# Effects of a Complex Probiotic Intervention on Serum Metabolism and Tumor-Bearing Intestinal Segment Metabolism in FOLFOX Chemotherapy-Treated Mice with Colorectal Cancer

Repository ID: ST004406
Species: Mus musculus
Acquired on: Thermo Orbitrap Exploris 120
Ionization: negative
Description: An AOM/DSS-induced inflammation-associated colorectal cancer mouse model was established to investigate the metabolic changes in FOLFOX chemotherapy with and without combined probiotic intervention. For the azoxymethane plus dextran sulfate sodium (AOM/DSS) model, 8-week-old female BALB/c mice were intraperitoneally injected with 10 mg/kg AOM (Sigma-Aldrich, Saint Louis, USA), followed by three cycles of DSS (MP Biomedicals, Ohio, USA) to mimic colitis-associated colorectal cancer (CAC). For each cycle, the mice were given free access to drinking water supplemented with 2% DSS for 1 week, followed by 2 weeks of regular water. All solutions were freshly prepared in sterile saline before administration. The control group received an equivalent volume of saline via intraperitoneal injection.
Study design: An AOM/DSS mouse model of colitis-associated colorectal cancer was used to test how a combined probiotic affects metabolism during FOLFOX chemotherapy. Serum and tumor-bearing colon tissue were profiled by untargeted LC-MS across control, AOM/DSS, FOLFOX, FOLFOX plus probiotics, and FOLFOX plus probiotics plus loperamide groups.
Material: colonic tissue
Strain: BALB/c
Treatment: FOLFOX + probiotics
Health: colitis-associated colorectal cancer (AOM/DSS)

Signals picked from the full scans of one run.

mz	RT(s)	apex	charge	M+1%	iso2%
793.037	172	3.0e5	-	-	-
116.065	172	2.6e5	-	-	-
129.032	172	2.3e5	-	-	-
934.025	172	2.0e5	-	-	-
329.248	172	1.5e5	-	-	-
329.182	172	1.4e5	-	-	-
811.006	172	1.3e5	-	-	-
699.970	172	1.1e5	-	-	-
275.031	173	7.9e5	-	-	-
320.061	173	7.3e5	-	-	-
368.116	173	6.1e5	1	12	-
209.948	173	5.8e5	-	-	-
258.082	173	5.5e5	1	18	-
558.983	173	5.4e5	-	-	-
433.973	173	4.8e5	-	-	-
274.060	173	3.9e5	-	-	-
302.051	173	3.7e5	-	-	-
198.074	173	3.4e5	-	-	-
543.012	173	2.9e5	-	-	-
291.005	173	2.9e5	-	-	-
543.002	173	2.9e5	1	31	46
400.032	173	2.9e5	-	-	-
116.066	173	2.8e5	-	-	-
335.039	173	2.7e5	-	-	-
323.077	173	2.7e5	-	-	-
416.010	173	2.3e5	-	-	-
260.022	173	2.3e5	-	-	-
493.984	173	2.3e5	-	-	-
668.026	173	2.2e5	-	-	-
351.017	173	2.2e5	-	-	-
116.075	173	2.0e5	-	-	-
705.975	173	2.0e5	-	-	-
116.077	173	1.9e5	-	-	-
286.023	173	1.8e5	-	-	-
309.279	173	1.8e5	-	-	-
277.216	173	1.7e5	-	-	-
574.954	173	1.7e5	-	-	-
580.969	173	1.6e5	-	-	-
213.012	173	1.6e5	-	-	-
830.989	173	1.4e5	-	-	-
560.979	173	1.4e5	-	-	-
214.048	173	1.3e5	-	-	-
449.947	173	1.1e5	-	-	-
281.995	173	1.2e6	1	5	-
217.082	173	9.5e5	-	-	-
206.010	173	5.5e5	-	-	-
417.999	173	5.3e5	-	-	-
333.986	173	3.8e5	1	19	20
428.990	173	2.9e5	-	-	-
413.014	173	2.5e5	-	-	-
349.963	173	2.4e5	-	-	-
221.984	173	2.1e5	-	-	-
478.007	173	1.7e5	-	-	-
353.005	173	1.4e5	-	-	-
496.957	173	1.4e5	-	-	-
312.086	173	1.3e5	-	-	-
271.967	173	1.2e5	-	-	-
564.996	173	1.1e5	-	-	-
480.981	173	1.1e5	-	-	-
267.145	174	3.3e5	-	-	-
363.997	174	2.7e5	-	-	-
348.021	174	2.6e5	1	17	21
288.119	174	2.5e5	-	-	-
284.970	174	2.0e5	-	-	-
268.993	174	2.0e5	-	-	-
414.074	174	1.7e5	-	-	-
351.114	174	1.4e5	-	-	-
163.999	174	1.3e5	-	-	-
192.033	174	1.2e5	-	-	-
341.082	175	1.3e6	1	10	-
167.020	175	6.6e5	1	7	-
224.958	175	4.6e5	-	-	-
387.070	175	3.4e5	-	-	-
306.096	175	2.8e5	-	-	-
325.088	175	2.5e5	-	-	-
403.048	175	2.3e5	-	-	-
139.026	175	2.3e5	-	-	-
490.033	175	2.0e5	-	-	-
355.980	175	1.7e5	-	-	-
470.224	175	1.7e5	-	-	-
485.049	175	1.6e5	-	-	-
329.027	175	1.5e5	-	-	-
343.098	175	1.4e5	-	-	-
124.984	175	1.2e5	-	-	-
262.069	175	1.2e6	-	-	-
327.062	175	9.8e5	-	-	-
343.036	175	7.5e5	1	17	12
322.077	175	6.4e5	-	-	-
278.043	175	4.8e5	-	-	-
265.043	175	4.8e5	-	-	-
338.055	175	4.4e5	1	16	-
383.121	175	3.0e5	-	-	-
218.022	175	2.5e5	-	-	-
163.039	175	2.4e5	-	-	-
281.017	175	2.3e5	-	-	-
425.039	175	2.2e5	-	-	-
473.125	175	2.1e5	-	-	-
202.048	175	1.8e5	-	-	-
429.135	175	1.7e5	-	-	-
409.065	175	1.6e5	-	-	-
299.072	175	1.5e5	-	-	-
220.007	175	1.5e5	-	-	-
244.077	175	1.5e5	-	-	-
267.009	175	1.5e5	-	-	-
420.057	175	1.4e5	-	-	-
300.024	175	1.4e5	-	-	-
428.013	175	1.3e5	-	-	-
284.051	175	1.2e5	-	-	-
469.073	175	1.2e5	-	-	-
443.114	176	3.2e5	-	-	-
359.013	176	2.3e5	-	-	-
315.080	176	2.1e5	-	-	-
174.992	176	2.0e5	-	-	-
433.156	176	1.8e5	-	-	-
360.045	176	1.2e5	-	-	-
381.006	176	1.1e5	-	-	-
219.977	177	4.9e5	-	-	-
283.028	177	4.0e5	1	17	14
203.999	177	2.3e5	-	-	-
316.088	177	1.2e5	-	-	-
247.093	177	1.4e6	-	-	-
236.004	177	1.1e6	1	7	-
244.129	177	6.3e5	-	-	-
226.996	177	4.3e5	-	-	-
253.030	177	3.8e5	-	-	-
224.067	177	3.4e5	-	-	-
243.061	177	3.2e5	-	-	-
283.077	177	2.8e5	-	-	-
236.051	177	2.5e5	-	-	-
352.056	177	1.8e5	-	-	-
275.053	177	1.5e5	-	-	-
203.067	177	1.5e5	-	-	-
151.026	177	1.4e5	-	-	-
228.993	177	1.4e5	-	-	-
215.103	177	1.2e5	-	-	-
256.067	178	1.3e6	-	-	-
272.044	178	6.2e5	-	-	-
72.993	178	4.6e5	-	-	-
215.128	178	4.5e5	-	-	-
173.008	178	4.2e5	-	-	-
128.071	178	4.2e5	-	-	-
173.093	178	4.1e5	-	-	-
158.118	178	4.0e5	-	-	-
196.060	178	3.6e5	-	-	-
143.991	178	2.7e5	-	-	-
202.108	178	2.5e5	-	-	-
229.082	178	2.3e5	-	-	-
354.045	178	2.2e5	-	-	-
199.072	178	2.0e5	-	-	-
133.014	178	1.9e5	-	-	-
245.077	178	1.6e5	-	-	-
599.498	178	1.5e5	1	40	-
198.088	178	1.5e5	-	-	-
132.030	178	1.4e5	-	-	-
240.035	178	1.3e5	-	-	-
188.056	178	1.3e5	-	-	-
215.067	178	1.2e5	-	-	-
75.008	179	1.0e6	-	-	-
162.939	179	7.2e5	-	-	-
154.036	179	4.6e5	-	-	-
278.928	179	3.0e5	-	-	-
360.106	179	3.0e5	-	-	-
452.021	179	1.6e5	-	-	-
370.021	179	1.4e5	-	-	-
448.845	179	4.5e5	-	-	-
381.044	179	3.5e5	-	-	-
119.034	179	3.0e5	-	-	-
172.957	179	1.6e5	-	-	-
87.008	180	1.5e6	-	-	-
208.072	180	8.4e5	-	-	-
129.019	180	7.1e5	-	-	-
155.020	180	7.1e5	-	-	-
190.035	180	7.0e5	-	-	-
307.122	180	5.7e5	-	-	-
99.008	180	5.6e5	-	-	-
188.082	180	4.7e5	-	-	-
278.087	180	4.2e5	-	-	-
352.211	180	4.0e5	-	-	-
189.066	180	3.1e5	-	-	-
148.040	180	3.0e5	-	-	-
262.092	180	2.9e5	-	-	-
177.040	180	2.9e5	-	-	-
102.019	180	2.8e5	-	-	-
142.998	180	2.5e5	-	-	-
147.946	180	2.1e5	-	-	-
112.988	180	2.1e5	-	-	-
314.979	180	1.9e5	-	-	-
86.024	180	1.4e5	-	-	-
111.008	180	1.4e5	-	-	-
276.072	180	1.2e5	-	-	-
588.240	181	1.4e6	-	-	-
214.048	181	1.1e6	-	-	-
159.965	181	9.2e5	-	-	-
407.985	181	6.5e5	-	-	-
505.962	181	5.8e5	-	-	-
596.523	181	5.5e5	-	-	-
603.938	181	3.0e5	-	-	-
230.114	181	2.8e5	-	-	-
214.011	181	2.5e5	-	-	-
246.020	181	2.4e5	-	-	-
639.807	181	2.0e5	-	-	-
310.009	181	2.0e5	-	-	-
221.154	181	1.6e5	-	-	-
434.946	181	9.5e5	-	-	-
336.970	181	5.7e5	-	-	-
532.923	181	5.3e5	-	-	-
396.978	181	4.3e5	1	24	26
1119.649	181	3.9e5	1	95	106
738.288	181	3.8e5	1	68	-
953.215	181	3.5e5	2	182	-
688.305	181	3.5e5	-	-	-
837.749	181	2.7e5	-	-	-
689.300	181	2.7e5	-	-	-
510.932	181	2.5e5	-	-	-
228.063	181	2.5e5	-	-	-
1102.171	181	2.5e5	2	99	-
630.898	181	2.5e5	-	-	-
401.208	181	2.0e5	-	-	-
436.944	181	1.9e5	-	-	-
665.804	181	1.9e5	-	-	-
730.838	181	1.8e5	-	-	-
345.213	181	1.7e5	-	-	-
690.290	181	1.4e5	-	-	-
736.793	182	1.5e6	1	71	-
454.916	182	1.5e6	1	12	-
604.863	182	1.3e6	1	16	48
552.894	182	1.3e6	-	-	-
735.796	182	9.5e5	-	-	-
452.899	182	9.4e5	-	-	-
436.904	182	8.6e5	-	-	-
835.763	182	8.6e5	-	-	-
834.768	182	8.3e5	-	-	-
836.759	182	8.1e5	-	-	-
1078.715	182	7.8e5	1	39	106
338.927	182	7.4e5	-	-	-
885.749	182	7.3e5	-	-	-
787.774	182	7.1e5	-	-	-
1002.698	182	6.9e5	1	79	-
940.803	182	6.8e5	-	-	-
356.939	182	6.7e5	-	-	-
903.725	182	6.6e5	-	-	-
690.806	182	6.4e5	-	-	-
952.713	182	6.3e5	-	-	-
854.737	182	6.3e5	-	-	-
1082.696	182	5.9e5	-	-	-
1001.703	182	5.9e5	-	-	-
855.732	182	5.9e5	1	78	-
187.001	182	5.3e5	-	-	-
933.746	182	5.2e5	-	-	-
1051.686	182	5.2e5	1	81	68
71.875	182	5.1e5	-	-	-
534.881	182	5.0e5	-	-	-
942.803	182	5.0e5	-	-	-
737.292	182	4.8e5	-	-	-
748.850	182	4.8e5	-	-	-
902.729	182	4.7e5	-	-	-
786.282	182	4.6e5	1	69	-
932.750	182	4.6e5	-	-	-
905.712	182	4.6e5	1	68	-
833.774	182	4.5e5	-	-	-
1100.676	182	4.3e5	1	90	56
494.955	182	4.0e5	1	26	35
1050.691	182	4.0e5	-	-	-
884.258	182	3.8e5	-	-	-
1178.687	182	3.7e5	-	-	-
1003.196	182	3.6e5	2	150	-
835.270	182	3.6e5	-	-	-
951.719	182	3.6e5	-	-	-
736.297	182	3.6e5	-	-	-
238.993	182	3.3e5	-	-	-
836.263	182	3.2e5	1	78	-
412.955	182	3.1e5	3	46	-
1099.681	182	3.1e5	-	-	-
379.224	182	3.1e5	-	-	-
804.752	182	3.1e5	-	-	-
510.882	182	2.9e5	-	-	-
1002.203	182	2.9e5	-	-	-
438.902	182	2.9e5	-	-	-
687.310	182	2.8e5	-	-	-
97.978	182	2.8e5	-	-	-
353.208	182	2.7e5	-	-	-
904.225	182	2.7e5	-	-	-
905.222	182	2.6e5	1	86	-
1072.649	182	2.6e5	1	69	-
934.239	182	2.6e5	2	137	-
132.946	182	2.6e5	-	-	-
1052.186	182	2.4e5	2	172	-
785.287	182	2.3e5	-	-	-
171.006	182	2.3e5	-	-	-
592.931	182	2.1e5	-	-	-
76.313	182	2.0e5	-	-	-
788.264	182	2.0e5	-	-	-
608.908	182	2.0e5	-	-	-
377.208	182	1.9e5	-	-	-
240.951	182	1.9e5	-	-	-
144.973	182	1.6e5	-	-	-
381.240	182	1.5e5	-	-	-
672.792	182	1.4e5	-	-	-
340.926	182	1.4e5	-	-	-
714.791	182	1.4e5	-	-	-
1120.153	182	1.3e5	-	-	-
72.095	182	1.1e5	-	-	-
550.875	183	1.1e6	1	29	54
904.721	183	7.4e5	-	-	-
738.780	183	5.8e5	2	45	-
805.747	183	5.3e5	-	-	-
806.743	183	4.5e5	-	-	-
756.760	183	4.0e5	-	-	-
299.003	183	3.7e5	-	-	-
706.775	183	3.2e5	-	-	-
453.896	183	2.8e5	-	-	-
454.897	183	2.7e5	-	-	-
840.753	183	2.4e5	-	-	-
1022.666	183	2.4e5	1	82	74
1054.664	183	2.3e5	1	61	-
638.812	183	2.3e5	-	-	-
1140.611	183	2.2e5	1	108	-
652.849	183	2.1e5	-	-	-
887.733	183	2.1e5	-	-	-
1071.651	183	2.1e5	-	-	-
886.247	183	2.0e5	-	-	-
789.754	183	2.0e5	-	-	-
592.831	183	2.0e5	-	-	-
412.906	183	1.9e5	-	-	-
355.917	183	1.8e5	-	-	-
715.791	183	1.8e5	-	-	-
806.249	183	1.7e5	-	-	-
666.802	183	1.7e5	-	-	-
1103.646	183	1.7e5	-	-	-
1020.675	183	1.6e5	-	-	-
212.957	183	1.4e5	-	-	-
1123.628	183	1.4e5	-	-	-
253.130	183	1.3e6	-	-	-
648.850	183	1.3e6	1	20	80
219.098	183	5.8e5	-	-	-
658.783	183	4.0e5	-	-	-
253.092	183	3.7e5	-	-	-
137.996	183	3.5e5	-	-	-
707.770	183	3.4e5	-	-	-
757.754	183	3.2e5	-	-	-
755.764	183	3.0e5	-	-	-
202.938	183	2.9e5	-	-	-
807.736	183	2.7e5	-	-	-
226.119	183	2.5e5	-	-	-
391.151	183	2.3e5	-	-	-
742.775	183	2.3e5	-	-	-
170.969	183	2.2e5	-	-	-
857.225	183	2.1e5	-	-	-
824.722	183	2.1e5	1	57	103
922.697	183	2.0e5	-	-	-
191.066	183	1.9e5	-	-	-
172.985	183	1.8e5	-	-	-
924.686	183	1.7e5	-	-	-
956.191	183	1.6e5	-	-	-
807.243	183	1.6e5	-	-	-
907.206	183	1.3e5	-	-	-
179.038	184	7.1e5	-	-	-
119.016	184	7.0e5	-	-	-
99.008	184	4.8e5	-	-	-
190.035	184	3.7e5	-	-	-
689.783	184	3.6e5	-	-	-
288.155	184	3.5e5	-	-	-
708.765	184	2.7e5	2	60	-
134.047	184	2.4e5	-	-	-
758.746	184	2.4e5	-	-	-
857.717	184	2.2e5	-	-	-
986.698	184	2.1e5	-	-	-
657.788	184	2.1e5	-	-	-
142.998	184	1.9e5	-	-	-
189.066	184	1.6e5	-	-	-
640.803	184	1.3e5	-	-	-
158.970	185	7.9e5	-	-	-
644.799	185	3.3e5	-	-	-
659.775	185	2.7e5	-	-	-
690.776	185	2.5e5	1	37	-
709.756	185	2.5e5	-	-	-
759.734	185	1.7e5	-	-	-
147.946	185	1.7e5	-	-	-
858.701	185	1.6e5	-	-	-
646.798	185	1.6e5	-	-	-
609.792	185	1.6e5	-	-	-
957.674	185	1.4e5	-	-	-
137.024	185	1.2e5	-	-	-
678.748	185	1.1e5	-	-	-
926.662	185	1.1e5	1	59	-
494.852	185	1.1e5	-	-	-
155.021	185	9.9e5	-	-	-
114.980	185	5.3e5	-	-	-
154.036	185	4.3e5	-	-	-
726.744	185	2.3e5	1	45	-
778.711	185	1.1e5	-	-	-
396.875	185	1.1e5	-	-	-
159.077	186	7.1e5	-	-	-
296.900	186	5.7e5	-	-	-
102.056	186	4.7e5	-	-	-
610.785	186	1.6e5	-	-	-
828.684	186	1.6e5	-	-	-
660.764	186	1.5e5	-	-	-
116.959	186	1.4e5	-	-	-
729.721	186	1.3e5	-	-	-
